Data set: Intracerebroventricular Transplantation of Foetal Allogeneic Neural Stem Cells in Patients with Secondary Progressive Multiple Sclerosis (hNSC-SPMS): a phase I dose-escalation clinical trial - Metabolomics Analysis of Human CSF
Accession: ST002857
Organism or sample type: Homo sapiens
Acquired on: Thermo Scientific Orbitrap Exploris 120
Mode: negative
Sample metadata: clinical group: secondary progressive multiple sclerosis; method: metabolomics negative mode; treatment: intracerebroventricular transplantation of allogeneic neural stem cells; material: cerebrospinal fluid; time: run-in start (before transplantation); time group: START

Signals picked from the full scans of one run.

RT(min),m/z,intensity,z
3.77,775.597,9.7e4,-
3.77,800.545,9.6e4,-
3.77,869.675,9.5e4,-
3.77,759.566,9.4e4,-
3.77,389.076,8.0e4,-
3.77,871.690,7.4e4,-
3.77,672.119,6.5e4,-
3.77,389.291,1.4e6,1
3.77,417.322,1.2e6,1
3.77,135.895,2.2e5,-
3.77,173.082,1.9e5,-
3.77,776.543,1.6e5,1
3.77,790.561,1.4e5,1
3.77,939.161,1.0e5,1
3.77,465.110,7.0e4,-
3.78,715.126,3.6e5,1
3.78,187.098,1.8e5,-
3.78,221.067,1.4e5,-
3.78,93.021,9.4e4,-
3.78,858.587,9.0e4,-
3.78,143.071,8.9e4,-
3.78,521.137,8.3e5,1
3.78,221.800,1.9e5,-
3.78,225.796,1.2e5,-
3.79,279.233,1.1e5,-
3.79,172.994,8.7e4,-
3.79,884.564,6.8e4,-
3.79,201.026,6.7e5,1
3.79,187.010,3.7e5,-
3.79,217.003,3.1e5,-
3.79,202.987,1.4e5,-
3.79,144.923,1.4e5,-
3.79,234.976,1.3e5,-
3.80,65.015,8.7e5,-
3.80,145.051,3.4e5,-
3.80,156.991,1.9e5,-
3.80,149.061,1.6e5,-
3.80,93.021,1.0e5,-
3.80,142.975,9.3e4,-
3.80,173.118,7.9e4,-
3.80,79.030,6.8e4,-
3.80,171.103,3.7e5,-
3.80,187.134,7.0e4,-
3.81,200.893,1.1e6,-
3.81,118.924,6.4e5,-
3.81,103.004,2.0e5,-
3.81,242.176,1.5e5,-
3.81,185.118,1.4e5,-
3.81,174.954,6.3e4,-
3.81,96.960,1.3e6,-
3.81,122.970,8.8e5,-
3.81,278.870,3.6e5,-
3.81,180.941,2.1e5,-
3.81,320.880,1.5e5,-
3.81,213.150,1.5e5,-
3.81,280.866,1.4e5,-
3.81,311.169,1.2e5,-
3.81,318.885,1.0e5,-
3.81,122.072,9.4e4,-
3.81,100.968,9.3e4,-
3.81,173.009,9.0e4,-
3.81,358.843,8.9e4,-
3.81,165.019,8.7e4,-
3.81,258.918,8.3e4,-
3.81,119.924,8.3e4,-
3.81,279.870,7.7e4,-
3.81,161.914,7.6e4,-
3.82,98.972,6.9e5,-
3.82,178.945,2.4e5,-
3.82,164.889,1.8e5,-
3.82,88.988,1.6e5,-
3.82,346.056,1.3e5,-
3.82,162.889,1.1e5,-
3.82,575.104,1.0e5,-
3.82,161.890,1.0e5,-
3.82,156.997,1.0e5,-
3.82,158.891,9.5e4,-
3.82,416.814,9.3e4,-
3.82,196.885,9.2e4,-
3.82,166.891,8.6e4,-
3.82,158.993,7.7e4,-
3.82,206.906,7.6e4,-
3.82,227.165,6.6e4,-
3.82,174.861,6.5e4,-
3.82,574.104,6.4e4,-
3.82,198.897,1.0e6,-
3.82,160.893,4.9e5,-
3.82,277.874,3.3e5,-
3.82,238.912,2.6e5,-
3.82,176.949,2.0e5,-
3.82,202.903,1.4e5,-
3.82,180.860,1.1e5,-
3.82,290.903,1.1e5,-
3.82,292.899,9.6e4,-
3.82,133.014,9.1e4,-
3.82,201.904,8.9e4,-
3.82,256.922,8.5e4,-
3.82,178.859,8.1e4,-
3.82,158.925,8.1e4,-
3.82,177.860,7.6e4,-
